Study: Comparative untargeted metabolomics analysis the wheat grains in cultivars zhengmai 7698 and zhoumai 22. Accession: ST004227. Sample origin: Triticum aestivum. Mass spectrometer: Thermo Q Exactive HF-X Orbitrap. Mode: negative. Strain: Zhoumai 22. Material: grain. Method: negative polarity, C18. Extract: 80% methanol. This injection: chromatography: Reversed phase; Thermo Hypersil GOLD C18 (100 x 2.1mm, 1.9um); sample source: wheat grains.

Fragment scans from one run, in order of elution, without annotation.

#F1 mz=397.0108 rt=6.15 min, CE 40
* 178.9946,10
* 185.0042,10
* 205.0081,13
* 214.1719,21
* 214.1983,23
* 216.9922,11
* 233.0041,18
* 240.9883,20
* 252.9918,12
* 253.0163,13
* 268.9886,20
* 273.0187,12
* 276.9945,10
* 283.0666,13
* 288.9955,15
* 290.9859,23
* 300.9859,13
* 309.0000,10
* 311.0560,27
* 316.9926,25
* 329.2342,19
* 336.9994,24
* 339.0507,22
* 356.9946,26
* 367.0461,100
* 377.0018,26
* 382.0694,43
* 397.0096,66

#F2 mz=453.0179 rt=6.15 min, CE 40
* 92.9952,4
* 112.9846,100
* 128.9966,3
* 140.9972,3
* 180.9723,24
* 202.9946,3
* 240.9925,7
* 248.9603,42
* 268.9872,4
* 276.9900,3
* 281.0056,3
* 286.9977,4
* 288.9934,5
* 300.9800,9
* 316.9513,4
* 329.0049,3
* 352.9937,6
* 372.9928,4
* 392.9996,5
* 413.0006,5
* 432.9986,5
* 453.0187,20

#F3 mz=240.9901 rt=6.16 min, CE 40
* 92.9945,5
* 104.9524,4
* 104.9945,6
* 110.9750,4
* 116.9945,3
* 127.1131,2
* 132.9908,3
* 137.0021,2
* 140.9963,3
* 142.9914,5
* 152.9950,9
* 154.9916,51
* 164.9957,3
* 170.9884,2
* 173.0012,11
* 173.1177,5
* 180.9918,8
* 181.0107,2
* 190.9923,5
* 192.9910,19
* 193.0091,4
* 197.0027,6
* 200.9968,20
* 212.9987,2
* 216.2345,7
* 220.9861,49
* 221.0054,24
* 240.9878,100

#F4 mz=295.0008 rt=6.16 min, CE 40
* 68.9951,8
* 92.9945,11
* 116.9960,9
* 130.9841,13
* 140.9947,20
* 158.9777,26
* 178.9924,39
* 190.9947,13
* 199.0010,9
* 204.9922,10
* 206.9867,39
* 214.9923,37
* 216.1423,9
* 216.1692,9
* 216.9887,13
* 226.9920,38
* 228.9890,33
* 230.9849,13
* 234.9826,12
* 235.0035,43
* 244.9843,12
* 247.0004,21
* 254.9908,100
* 255.0182,28
* 266.9853,38
* 274.9987,69
* 275.0277,19
* 277.0500,12

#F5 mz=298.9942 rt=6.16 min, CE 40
* 79.9561,5
* 92.9946,8
* 116.9947,15
* 166.9939,7
* 182.9888,7
* 190.9923,17
* 194.9878,5
* 202.9926,10
* 204.9894,8
* 211.0005,9
* 214.9928,7
* 217.7549,8
* 218.9868,17
* 227.0347,6
* 228.9919,10
* 230.9898,11
* 231.0126,6
* 232.9839,11
* 238.9929,32
* 248.9956,5
* 250.9928,13
* 255.0302,7
* 259.0030,23
* 278.9906,84
* 279.0187,6
* 282.9960,7
* 284.0329,25
* 298.9978,100

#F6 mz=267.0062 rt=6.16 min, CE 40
* 92.9954,7
* 116.9947,26
* 128.9950,9
* 132.9913,7
* 140.9948,30
* 149.0598,14
* 152.9971,6
* 154.9913,8
* 176.9958,11
* 178.9922,64
* 182.9888,7
* 187.0025,6
* 189.0554,18
* 190.9928,16
* 197.0046,7
* 198.9991,29
* 199.1336,36
* 202.9934,10
* 206.9872,59
* 207.0079,12
* 216.9890,100
* 218.9863,23
* 219.0079,6
* 223.0423,12
* 223.0969,10
* 226.9929,92
* 238.9967,11
* 247.0008,89

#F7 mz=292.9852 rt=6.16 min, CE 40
* 68.9946,7
* 89.0239,5
* 92.9946,20
* 116.9946,8
* 128.9965,5
* 130.9928,5
* 140.9944,9
* 166.9921,7
* 176.9958,6
* 178.9918,17
* 185.0011,8
* 202.9928,7
* 204.9919,10
* 205.0103,5
* 206.9875,7
* 212.9971,9
* 214.9115,17
* 216.9892,13
* 223.0002,6
* 225.0002,8
* 232.9857,11
* 233.0063,17
* 242.9858,17
* 244.9873,14
* 252.9878,60
* 264.9933,8
* 272.9977,48
* 292.9891,100

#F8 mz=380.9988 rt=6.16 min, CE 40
* 116.9958,9
* 128.9966,9
* 178.9940,10
* 190.9947,9
* 197.0047,12
* 204.9921,9
* 214.9284,35
* 214.9956,11
* 216.9916,11
* 224.9995,10
* 228.9920,25
* 244.9872,12
* 252.9883,33
* 256.9876,16
* 264.9933,17
* 266.9893,9
* 272.9979,17
* 276.9886,18
* 280.9888,28
* 290.9910,14
* 292.9894,15
* 297.0024,11
* 300.9974,28
* 314.9924,9
* 320.9970,37
* 340.9935,52
* 361.0006,39
* 381.0045,100

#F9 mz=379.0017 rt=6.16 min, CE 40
* 68.9951,4
* 115.0876,5
* 118.9665,5
* 146.9603,45
* 174.9554,100
* 178.9943,5
* 202.9930,7
* 213.8543,15
* 213.8808,7
* 214.9945,5
* 215.0144,5
* 223.0014,4
* 226.9961,4
* 230.9899,4
* 240.9895,6
* 242.9434,25
* 250.9921,10
* 252.9880,9
* 268.9883,5
* 271.0032,6
* 272.9982,4
* 278.9921,7
* 290.9851,22
* 298.9933,11
* 318.9878,20
* 338.9951,22
* 359.0020,21
* 379.0061,40

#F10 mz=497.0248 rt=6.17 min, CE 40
* 89.0237,22
* 92.9948,18
* 112.9855,24
* 192.9925,17
* 213.7675,18
* 213.8023,24
* 213.8386,86
* 213.8771,79
* 213.9117,18
* 213.9741,17
* 214.9941,25
* 247.0028,29
* 264.9890,100
* 273.0196,21
* 284.9987,35
* 292.9893,54
* 300.9852,22
* 305.0062,26
* 312.9905,79
* 325.0145,20
* 333.0022,54
* 353.0068,61
* 373.0109,34
* 393.0166,17
* 416.9930,25
* 437.0063,22
* 457.0066,32
* 477.0117,47

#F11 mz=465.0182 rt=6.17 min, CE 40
* 78.9577,53
* 132.9910,18
* 152.9945,55
* 205.0100,19
* 214.9950,31
* 215.1673,19
* 216.7824,56
* 216.8083,31
* 216.9914,19
* 221.0049,19
* 228.9922,19
* 241.0101,25
* 252.9881,94
* 261.0177,25
* 272.9995,40
* 280.9880,60
* 290.9892,22
* 300.9925,100
* 301.0279,18
* 320.9963,73
* 341.0058,62
* 361.0127,38
* 364.9912,18
* 384.9991,23
* 397.0908,53
* 404.9941,22
* 425.0069,34
* 445.0117,46

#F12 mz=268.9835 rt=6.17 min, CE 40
* 68.9945,10
* 92.9954,4
* 108.9905,4
* 116.9947,13
* 117.0344,4
* 118.9915,23
* 132.9897,7
* 140.9947,7
* 152.9957,7
* 154.9919,23
* 161.0016,5
* 173.0014,5
* 178.9920,12
* 180.9918,5
* 182.9870,11
* 188.9981,12
* 192.9911,4
* 198.9992,5
* 200.9964,12
* 202.9926,7
* 204.9891,12
* 209.0027,16
* 217.1844,8
* 220.9862,18
* 221.0057,6
* 228.9886,100
* 240.9892,19
* 248.9971,82

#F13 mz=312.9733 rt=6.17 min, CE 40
* 92.9947,14
* 116.9964,9
* 118.9916,15
* 128.9969,12
* 140.9947,17
* 146.9887,10
* 176.9954,11
* 178.9924,33
* 188.9987,10
* 197.0047,9
* 206.9874,17
* 209.0027,10
* 216.9889,25
* 217.0415,16
* 223.0025,10
* 224.9954,14
* 226.9928,12
* 228.9914,10
* 229.0120,10
* 233.0054,15
* 242.9898,12
* 244.9875,35
* 252.9883,99
* 264.9887,33
* 268.9828,55
* 272.9996,100
* 292.9915,56
* 293.0065,43

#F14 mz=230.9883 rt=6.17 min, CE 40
* 68.9943,8
* 92.9943,9
* 94.9934,4
* 116.9945,40
* 132.9910,4
* 140.9946,32
* 142.9914,12
* 143.0122,3
* 144.9895,6
* 154.9915,20
* 161.0027,5
* 163.0011,5
* 164.9954,6
* 166.9936,5
* 171.0068,7
* 181.0099,4
* 182.9871,40
* 183.0069,8
* 190.9920,96
* 202.9946,11
* 210.9829,47
* 211.0009,86
* 213.9135,7
* 213.9397,14
* 230.9892,100

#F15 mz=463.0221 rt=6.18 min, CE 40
* 92.9952,36
* 102.9485,62
* 112.9856,62
* 146.9386,54
* 152.9965,85
* 190.9295,56
* 190.9941,40
* 202.9932,48
* 214.0704,76
* 214.1096,100
* 214.9935,42
* 223.0020,40
* 226.9951,39
* 235.0007,45
* 240.9899,42
* 250.9976,72
* 252.9909,39
* 255.0081,39
* 259.0007,45
* 271.0023,58
* 290.9901,72
* 301.0013,41
* 318.9833,46
* 338.9893,36
* 363.0004,39
* 402.9883,38
* 423.0020,62
* 443.0052,64

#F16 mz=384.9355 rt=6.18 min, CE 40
* 112.9845,100
* 180.9729,16
* 190.9940,3
* 215.7578,9
* 216.9896,4
* 228.9883,4
* 240.9883,13
* 248.9606,12
* 260.9952,6
* 264.9880,4
* 276.9937,6
* 278.9905,6
* 281.0055,6
* 296.9984,4
* 304.9915,5
* 316.9897,4
* 324.9974,10
* 344.9948,9
* 364.9984,10

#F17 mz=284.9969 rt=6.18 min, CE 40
* 68.9947,5
* 92.9949,5
* 116.9947,8
* 120.9897,8
* 128.9950,9
* 136.9848,7
* 140.9952,5
* 146.9870,7
* 154.9919,6
* 166.9918,8
* 168.9920,7
* 176.9957,9
* 178.9921,46
* 188.9962,6
* 194.9873,8
* 197.0029,11
* 198.9986,6
* 204.9918,6
* 214.9553,16
* 214.9923,7
* 216.9890,73
* 218.9879,4
* 224.9961,16
* 236.9968,7
* 244.9825,78
* 256.9829,13
* 264.9886,100
* 284.9974,85

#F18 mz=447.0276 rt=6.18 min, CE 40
* 92.9958,8
* 116.9958,6
* 146.9602,47
* 174.9554,100
* 178.9939,6
* 214.9924,16
* 223.0203,5
* 234.9982,15
* 242.9436,45
* 242.9910,9
* 250.9962,6
* 252.9912,7
* 255.0090,13
* 262.9942,19
* 283.0005,27
* 290.9890,7
* 298.9962,6
* 300.9882,10
* 303.0128,16
* 323.0153,16
* 331.2550,9
* 338.9918,9
* 343.0240,7
* 366.9923,7
* 378.9883,5
* 386.9965,9
* 406.9977,7
* 426.9975,19

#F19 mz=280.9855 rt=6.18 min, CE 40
* 96.9590,11
* 116.9947,16
* 128.9955,15
* 130.9917,5
* 144.9897,11
* 146.9868,6
* 154.9917,7
* 164.9956,9
* 166.9919,12
* 170.9886,4
* 180.9895,6
* 185.0018,5
* 190.9928,16
* 192.9916,6
* 194.9872,10
* 200.9968,10
* 204.9892,17
* 212.9988,8
* 214.9927,6
* 216.9915,6
* 217.8794,6
* 220.9854,7
* 221.0055,13
* 232.9823,20
* 233.0095,6
* 240.9887,100
* 252.9881,7
* 260.9989,55

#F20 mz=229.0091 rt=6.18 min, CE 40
* 68.9951,3
* 92.9946,23
* 108.9893,4
* 116.9945,3
* 118.9932,3
* 123.0051,2
* 130.9927,2
* 132.9905,2
* 139.0002,2
* 140.9948,19
* 142.9917,11
* 152.9972,3
* 159.0052,3
* 161.0011,26
* 168.9897,10
* 178.9919,12
* 180.9913,8
* 181.0098,17
* 185.0045,3
* 188.9964,44
* 200.9985,2
* 208.9849,10
* 209.0052,45
* 212.1394,2
* 214.9680,3
* 214.9944,7
* 224.9995,2
* 229.0121,100

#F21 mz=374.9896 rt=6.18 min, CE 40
* 59.0126,14
* 68.9946,10
* 92.9944,18
* 102.9557,20
* 112.9842,15
* 118.9913,11
* 128.9955,12
* 158.9876,15
* 178.9928,13
* 180.9897,14
* 190.9925,10
* 202.9933,11
* 204.9887,15
* 218.9862,13
* 238.9919,12
* 240.9890,23
* 250.9941,10
* 266.9888,10
* 268.9825,17
* 274.9946,16
* 286.9948,11
* 301.0041,13
* 306.9839,15
* 314.9836,48
* 315.2521,14
* 334.9895,31
* 354.9912,34
* 374.9888,100

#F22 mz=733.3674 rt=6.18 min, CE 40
* 58.0776,16
* 59.0130,21
* 216.1456,100
* 216.1717,65
* 300.9726,36
* 301.0119,30
* 640.5269,20

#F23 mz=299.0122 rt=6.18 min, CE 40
* 92.9945,8
* 116.9946,20
* 140.9951,5
* 150.9896,6
* 166.9919,10
* 182.9893,7
* 190.9923,25
* 194.9896,7
* 202.9922,11
* 204.9886,10
* 211.0016,12
* 214.9928,7
* 218.9869,21
* 222.9994,6
* 227.0379,5
* 228.9886,12
* 230.9902,11
* 231.0118,9
* 232.9834,14
* 238.9932,40
* 248.9955,7
* 250.9974,15
* 255.0311,8
* 259.0021,31
* 278.9912,100
* 279.0252,12
* 282.9953,17
* 284.0331,20

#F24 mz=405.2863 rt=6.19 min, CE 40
* 92.9955,10
* 190.9946,8
* 216.8791,15
* 216.9047,7
* 228.9925,8
* 231.0082,7
* 236.9981,6
* 238.9970,8
* 240.9891,100
* 248.9998,7
* 252.9931,8
* 254.9906,11
* 257.0088,8
* 260.9958,67
* 268.9871,8
* 276.9939,16
* 278.9906,9
* 281.0023,63
* 284.9852,9
* 296.9994,8
* 301.0133,34
* 304.9916,16
* 321.0190,11
* 324.9900,26
* 344.9939,25
* 359.2849,7
* 365.0015,28
* 384.9998,32

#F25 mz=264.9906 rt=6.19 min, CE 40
* 68.9946,4
* 96.9589,8
* 112.9845,6
* 116.9946,5
* 128.9948,7
* 130.9916,4
* 154.9938,2
* 156.9898,3
* 161.0032,2
* 166.9938,4
* 176.9960,8
* 178.9920,29
* 184.9867,2
* 185.0040,3
* 194.9877,7
* 197.0021,8
* 199.0011,2
* 204.9930,6
* 205.0110,4
* 214.9921,3
* 216.9671,2
* 216.9890,55
* 223.1333,4
* 224.9962,11
* 236.9983,2
* 244.9431,2
* 244.9827,51
* 264.9942,100

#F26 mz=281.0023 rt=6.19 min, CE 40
* 92.9947,5
* 96.9589,12
* 116.9946,17
* 128.9955,16
* 142.9915,6
* 144.9897,12
* 154.9916,8
* 164.9953,9
* 166.9918,13
* 180.9891,7
* 185.0013,5
* 190.9930,13
* 192.9921,6
* 194.9869,13
* 200.9966,10
* 204.9888,17
* 212.9993,9
* 214.9933,7
* 216.1948,9
* 216.9919,7
* 220.9862,9
* 221.0058,12
* 232.9870,19
* 233.0103,6
* 240.9886,100
* 252.9881,8
* 260.9993,56
* 281.0063,81

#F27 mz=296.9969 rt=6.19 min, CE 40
* 68.9946,8
* 112.9844,13
* 116.9945,7
* 132.9897,13
* 140.9946,11
* 152.9974,5
* 161.0031,4
* 178.9917,8
* 180.9922,5
* 182.9874,5
* 188.9987,7
* 190.9922,18
* 193.0104,4
* 200.9984,4
* 206.9897,4
* 209.0023,11
* 216.0503,10
* 216.9902,7
* 226.9966,5
* 228.9884,50
* 237.0005,8
* 240.9880,6
* 248.9989,16
* 256.9879,61
* 257.0183,10
* 268.9883,6
* 276.9946,53
* 296.9955,100

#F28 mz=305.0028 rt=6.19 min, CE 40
* 68.9945,8
* 116.9946,8
* 128.9946,8
* 135.0806,9
* 146.9603,21
* 154.9915,12
* 174.9553,32
* 176.9960,10
* 178.9920,33
* 188.9982,6
* 190.9920,10
* 194.9895,9
* 197.0042,12
* 198.9988,8
* 204.9928,6
* 214.9924,15
* 215.7891,15
* 216.9888,52
* 218.9892,6
* 224.9962,16
* 228.9890,12
* 236.9954,9
* 244.9873,50
* 245.0079,10
* 249.1494,9
* 256.9877,16
* 264.9938,100
* 284.9968,56

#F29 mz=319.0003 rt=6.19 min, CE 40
* 92.9946,10
* 112.9848,10
* 116.9946,20
* 154.9920,10
* 166.9920,11
* 170.9890,11
* 182.9892,12
* 190.9923,13
* 202.9926,21
* 204.9892,18
* 211.0016,11
* 214.9928,13
* 218.9868,14
* 222.9993,9
* 228.9886,9
* 230.9901,13
* 232.9837,20
* 234.9994,8
* 238.9927,30
* 248.9955,8
* 250.9924,23
* 252.9889,8
* 259.0016,25
* 271.0056,9
* 278.9912,100
* 290.9851,14
* 298.9923,77
* 319.0026,82

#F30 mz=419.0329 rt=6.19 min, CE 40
* 154.9937,25
* 178.9938,26
* 214.9919,61
* 216.1469,44
* 216.1738,25
* 216.9887,38
* 228.9885,57
* 234.9985,88
* 252.9928,22
* 255.0058,100
* 264.9942,29
* 266.9905,55
* 275.0106,67
* 290.9923,25
* 294.9855,56
* 295.0160,67
* 298.9990,27
* 300.9972,27
* 302.9930,23
* 314.9859,61
* 318.9942,24
* 319.0071,25
* 330.9898,26
* 334.9982,24
* 338.9965,37
* 358.9973,39
* 378.9951,52
* 399.0049,54

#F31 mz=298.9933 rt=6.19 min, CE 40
* 92.9944,7
* 116.9946,17
* 140.9966,4
* 150.9881,8
* 166.9936,6
* 182.9885,7
* 190.9922,17
* 202.9918,11
* 204.9889,10
* 211.0011,11
* 214.9931,6
* 218.9870,18
* 223.0010,4
* 228.9885,9
* 230.9898,9
* 231.0117,5
* 232.9834,10
* 238.9925,33
* 248.9956,6
* 250.9919,12
* 255.0308,5
* 259.0021,24
* 266.9641,5
* 278.9906,86
* 279.0250,8
* 282.9950,17
* 284.0331,13
* 298.9973,100

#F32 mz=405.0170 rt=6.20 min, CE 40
* 190.9943,7
* 193.0102,7
* 204.9918,8
* 210.9998,7
* 215.2512,34
* 218.9886,7
* 228.9910,10
* 231.0087,7
* 236.9977,7
* 238.9947,6
* 240.9891,100
* 249.0005,8
* 252.9903,7
* 254.9863,15
* 257.0067,8
* 260.9952,71
* 268.9868,8
* 276.9942,16
* 278.9906,12
* 281.0027,63
* 297.0000,10
* 301.0105,39
* 304.9897,19
* 321.0187,11
* 324.9889,28
* 344.9946,23
* 364.9953,28
* 385.0089,27

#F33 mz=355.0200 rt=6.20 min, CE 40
* 92.9954,16
* 154.9923,21
* 178.9940,25
* 190.9924,48
* 204.9894,36
* 206.9888,18
* 210.9987,57
* 216.9893,24
* 218.9866,22
* 226.9923,38
* 228.9886,52
* 231.0054,54
* 240.9883,24
* 247.0007,29
* 248.9967,18
* 251.0147,33
* 254.9860,22
* 264.9937,16
* 266.9904,49
* 268.9884,17
* 270.9849,15
* 274.9932,55
* 286.9993,17
* 294.9857,48
* 295.0125,21
* 306.9874,18
* 314.9933,100
* 334.9977,68

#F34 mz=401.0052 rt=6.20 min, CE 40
* 178.9915,15
* 190.9943,13
* 211.0011,10
* 214.8389,45
* 217.0095,17
* 224.9989,11
* 226.9964,13
* 228.9886,40
* 237.0151,15
* 248.9952,16
* 252.9935,16
* 256.9877,42
* 264.9881,21
* 266.9854,16
* 276.9895,40
* 290.9848,16
* 292.9892,17
* 294.9861,11
* 296.9969,36
* 300.9987,14
* 312.9963,15
* 317.0065,15
* 320.9938,18
* 333.0001,11
* 340.9919,44
* 360.9987,36
* 381.0023,43
* 401.0058,100

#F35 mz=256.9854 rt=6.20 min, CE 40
* 68.9950,5
* 92.9946,78
* 108.9895,12
* 130.9928,4
* 140.9954,34
* 142.9916,15
* 158.9883,5
* 161.0009,6
* 168.9899,6
* 170.9869,16
* 173.0036,5
* 176.9955,8
* 178.9941,4
* 180.9906,9
* 188.9967,18
* 190.9921,13
* 192.9890,11
* 197.0040,12
* 208.9860,30
* 209.0045,11
* 216.9892,57
* 217.0101,11
* 228.9889,20
* 229.0105,3
* 236.9805,25
* 236.9997,33
* 237.0195,4
* 256.9879,100

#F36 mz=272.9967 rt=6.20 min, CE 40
* 116.9947,23
* 128.9964,4
* 140.9951,8
* 154.9938,5
* 164.9951,7
* 166.9919,20
* 169.0077,6
* 176.9979,6
* 178.9916,8
* 182.9897,5
* 185.0018,17
* 192.9929,4
* 202.9925,8
* 204.9920,28
* 205.0104,11
* 206.9902,6
* 212.9972,17
* 214.2073,15
* 214.2328,4
* 216.9920,9
* 222.9977,7
* 224.9997,6
* 232.9871,56
* 233.0074,22
* 244.9873,8
* 252.9937,83
* 253.0237,10
* 272.9953,100

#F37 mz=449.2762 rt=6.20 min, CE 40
* 68.9949,19
* 116.9955,20
* 152.9973,20
* 178.9942,23
* 190.9938,24
* 199.1359,33
* 215.0979,34
* 215.1241,68
* 228.9917,30
* 240.9919,25
* 245.0059,19
* 252.9904,21
* 256.9877,32
* 260.9985,19
* 264.9927,65
* 276.9924,22
* 284.9942,45
* 300.9859,27
* 302.9889,25
* 305.0000,41
* 325.0044,24
* 329.2339,100
* 348.9928,20
* 359.2864,30
* 368.9948,39
* 388.9977,34
* 408.9907,48
* 429.0039,48

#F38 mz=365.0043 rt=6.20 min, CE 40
* 178.9944,8
* 190.9921,14
* 200.9968,14
* 214.9956,8
* 215.0761,23
* 215.1025,13
* 218.9867,13
* 221.0031,17
* 228.9928,21
* 237.0007,9
* 238.9930,14
* 240.9927,20
* 241.0128,12
* 256.9884,26
* 261.0191,11
* 264.9938,32
* 266.9910,12
* 276.9950,30
* 278.9911,25
* 281.0024,8
* 285.0013,20
* 296.9974,17
* 301.0075,12
* 304.9954,35
* 316.9903,16
* 324.9997,44
* 345.0096,32
* 365.0047,100

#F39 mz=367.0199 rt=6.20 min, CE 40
* 92.9953,16
* 116.9950,26
* 178.9937,19
* 190.9944,22
* 194.9896,16
* 202.9930,35
* 214.9961,18
* 216.9897,26
* 218.9889,17
* 222.9992,49
* 238.9922,38
* 240.9890,66
* 243.0075,31
* 250.9975,18
* 259.0009,31
* 263.0161,24
* 266.9916,27
* 278.9915,46
* 281.0491,21
* 286.9937,43
* 306.9875,98
* 309.0398,25
* 318.9886,18
* 323.0975,19
* 326.9949,81
* 347.0007,100
* 349.2051,18
* 352.0582,63

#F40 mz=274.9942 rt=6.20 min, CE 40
* 68.9945,6
* 92.9946,20
* 116.9959,5
* 140.9948,18
* 158.9880,4
* 164.9954,7
* 166.9938,6
* 178.9920,21
* 187.0011,5
* 190.9944,5
* 194.9887,7
* 195.0075,5
* 196.0546,4
* 199.0004,5
* 204.9914,6
* 206.9870,27
* 207.0070,5
* 214.9922,37
* 215.0134,8
* 224.0472,8
* 226.9928,25
* 234.9820,7
* 235.0025,33
* 247.0023,5
* 247.0401,5
* 254.9901,100
* 255.0195,14
* 274.9983,80

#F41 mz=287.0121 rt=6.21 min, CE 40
* 108.9908,3
* 116.9946,9
* 140.9948,10
* 154.9918,6
* 170.9868,7
* 176.9969,4
* 178.9922,21
* 190.9919,8
* 192.9889,4
* 197.0021,4
* 198.9987,11
* 202.9952,4
* 206.9898,17
* 207.0080,4
* 216.9888,30
* 218.9862,10
* 220.9828,6
* 226.9924,32
* 238.9921,10
* 247.0001,35
* 266.9403,3
* 266.9907,100
* 267.0235,9

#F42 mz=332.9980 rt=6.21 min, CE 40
* 92.9956,20
* 116.9948,27
* 128.9968,19
* 140.9967,22
* 176.9978,21
* 178.9945,53
* 197.0049,23
* 202.9956,21
* 206.9871,33
* 209.0052,23
* 214.9962,20
* 216.9888,76
* 224.9996,26
* 226.9923,29
* 228.9919,32
* 229.0119,28
* 231.0089,20
* 233.0060,22
* 244.9876,57
* 247.0031,20
* 248.9992,21
* 252.9938,98
* 264.9940,96
* 266.9852,56
* 272.9999,100
* 284.9974,29
* 292.9912,88
* 313.0016,93

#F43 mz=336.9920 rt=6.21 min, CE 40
* 92.9947,14
* 116.9946,25
* 132.9892,14
* 154.9920,24
* 166.9915,13
* 173.0036,12
* 178.9928,13
* 182.9888,12
* 190.9944,17
* 193.0077,14
* 202.9952,11
* 204.9915,20
* 209.0042,12
* 215.8514,14
* 215.8782,16
* 216.9924,12
* 228.9880,40
* 232.9825,23
* 240.9886,34
* 248.9971,20
* 252.9939,23
* 256.9877,52
* 266.9859,43
* 268.9884,46
* 276.9942,69
* 288.9951,17
* 296.9966,73
* 316.9906,100

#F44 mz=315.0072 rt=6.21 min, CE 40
* 108.9906,10
* 110.9758,12
* 116.9960,15
* 140.9946,21
* 178.9921,45
* 179.0703,16
* 190.9941,22
* 199.0012,11
* 206.9895,34
* 207.0080,12
* 211.0011,14
* 214.9958,14
* 216.9896,30
* 218.9897,11
* 226.9923,58
* 228.9888,73
* 231.0084,14
* 234.9836,15
* 235.0044,24
* 244.9833,26
* 246.9998,41
* 254.9916,45
* 255.0144,14
* 264.9935,11
* 266.9907,100
* 274.9990,69
* 294.9861,84
* 295.0148,31

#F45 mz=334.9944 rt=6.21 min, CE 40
* 108.9907,10
* 116.9961,12
* 140.9968,9
* 178.9924,22
* 190.9927,24
* 199.0013,11
* 202.9952,10
* 204.9925,10
* 206.9892,11
* 210.9988,21
* 215.9313,29
* 216.9893,23
* 218.9866,16
* 226.9922,35
* 228.9889,58
* 231.0066,19
* 240.9929,9
* 244.9875,17
* 247.0011,29
* 248.9967,16
* 253.0549,13
* 254.9915,20
* 264.9939,11
* 266.9909,67
* 274.9935,46
* 294.9869,77
* 295.0193,13
* 314.9943,100

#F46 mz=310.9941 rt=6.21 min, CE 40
* 92.9951,4
* 112.9853,3
* 118.9651,8
* 140.9961,3
* 146.9602,54
* 164.9970,3
* 166.9936,3
* 174.9553,100
* 178.9923,8
* 183.0085,3
* 194.9889,6
* 202.9924,15
* 204.9889,11
* 214.9945,4
* 216.9890,6
* 222.9996,13
* 230.9859,11
* 231.0092,3
* 240.9884,14
* 242.9443,9
* 242.9900,6
* 244.9869,6
* 250.9938,29
* 262.9972,5
* 271.0045,21
* 290.9908,53
* 291.0195,6
* 310.9975,51

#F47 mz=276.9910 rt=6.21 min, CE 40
* 92.9952,6
* 116.9958,6
* 132.9904,7
* 140.9949,19
* 161.0026,8
* 168.9916,6
* 178.9919,8
* 188.9966,19
* 190.9922,19
* 192.9908,13
* 197.0039,7
* 206.9879,7
* 209.0027,19
* 209.0830,6
* 209.1209,6
* 215.9460,10
* 216.9892,27
* 217.0105,9
* 226.9953,6
* 228.9887,51
* 236.9947,27
* 237.0208,7
* 248.9962,9
* 249.0564,8
* 256.9874,69
* 257.0153,12
* 261.9903,6
* 276.9943,100

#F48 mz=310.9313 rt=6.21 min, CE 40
* 68.9950,3
* 92.9955,4
* 116.0704,7
* 118.9652,8
* 140.9960,3
* 146.9602,54
* 166.9934,4
* 174.9553,100
* 178.9926,7
* 183.0088,3
* 194.9871,5
* 202.9923,16
* 204.9890,10
* 214.9924,5
* 215.9218,4
* 216.9886,9
* 223.0004,11
* 230.9860,11
* 240.9884,15
* 242.9435,8
* 242.9904,7
* 244.9831,5
* 250.9932,27
* 262.9978,5
* 266.9890,3
* 271.0035,21
* 290.9909,58
* 291.0192,6

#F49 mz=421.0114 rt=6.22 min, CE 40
* 92.9957,33
* 128.9972,24
* 148.9579,34
* 173.0038,25
* 178.9946,39
* 216.9920,29
* 224.9978,25
* 226.9963,29
* 228.9886,63
* 256.9877,36
* 264.9939,44
* 266.9908,35
* 276.9951,46
* 290.9920,29
* 292.9894,44
* 297.0015,42
* 300.9917,73
* 312.9953,35
* 314.9909,28
* 315.2581,26
* 316.9911,38
* 336.9961,32
* 340.9924,100
* 357.2568,25
* 361.0014,72
* 375.2802,26
* 380.9993,76
* 400.9960,91

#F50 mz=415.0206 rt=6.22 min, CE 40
* 112.9856,27
* 178.9950,24
* 202.9916,52
* 211.0198,26
* 211.1364,43
* 216.9904,22
* 222.9992,66
* 230.9906,36
* 238.9961,29
* 240.9888,67
* 243.0087,28
* 250.9933,91
* 264.9937,22
* 266.9922,35
* 268.9839,46
* 271.0003,80
* 279.1259,40
* 288.9938,26
* 291.0150,59
* 300.9792,32
* 306.9864,30
* 311.0170,43
* 314.9928,82
* 326.9940,45
* 334.9884,55
* 354.9952,72
* 374.9992,97
* 395.0042,100

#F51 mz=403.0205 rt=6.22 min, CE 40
* 92.9958,18
* 116.9960,17
* 146.9879,14
* 190.9948,21
* 211.0012,17
* 214.2206,100
* 218.9906,22
* 228.9925,18
* 231.0082,17
* 238.9926,35
* 247.0017,18
* 254.9896,18
* 256.9866,17
* 258.9995,28
* 264.9941,18
* 266.9912,26
* 274.9991,22
* 278.9911,58
* 298.9980,40
* 300.9773,14
* 302.9929,49
* 314.9932,34
* 319.0037,21
* 323.0001,48
* 329.2350,46
* 342.9916,61
* 362.9978,55
* 383.0029,66
